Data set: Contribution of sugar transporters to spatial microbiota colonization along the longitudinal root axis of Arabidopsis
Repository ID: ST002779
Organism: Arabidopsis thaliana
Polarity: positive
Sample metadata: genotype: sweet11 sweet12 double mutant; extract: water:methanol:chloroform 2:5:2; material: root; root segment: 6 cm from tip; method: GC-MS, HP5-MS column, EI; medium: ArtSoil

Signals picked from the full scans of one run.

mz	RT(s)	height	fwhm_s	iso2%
72.1	938	1.1e4	2	-
67.0	938	1.1e4	2	-
313.3	938	5.5e5	2	7
201.1	938	5.2e4	2	7
328.3	938	5.1e4	2	7
285.2	938	3.1e4	2	7
269.2	938	3.0e4	2	-
243.1	938	1.9e4	2	12
185.1	938	1.9e4	2	-
229.1	938	1.1e4	2	-
111.1	938	1.1e4	2	-
361.2	938	1.9e4	2	17
189.0	956	1.8e4	3	-
259.1	956	3.1e4	2	-
100.0	956	1.1e4	3	-
258.1	960	1.6e5	2	6
159.0	960	5.8e4	2	-
243.1	960	4.4e4	2	8
218.1	963	4.3e4	6	-
308.1	963	1.4e4	2	11
207.0	965	2.1e4	8	-
103.0	965	3.4e4	5	-
319.1	965	2.7e4	5	-
322.1	965	2.1e4	5	-
307.1	965	1.5e4	5	-
205.1	966	4.4e4	5	-
117.0	966	1.4e4	5	-
305.1	966	1.1e4	4	-
217.1	966	1.4e5	5	-
73.1	966	1.4e5	5	-
189.0	966	1.4e4	4	-
133.0	966	1.3e4	6	-
149.0	966	1.3e4	7	10
129.0	966	2.5e4	4	-
219.1	966	1.5e4	6	-
361.2	966	1.1e5	2	18
204.1	966	6.7e4	3	-
169.0	966	2.2e4	2	-
271.1	966	2.2e4	2	-
191.1	966	2.0e4	3	12
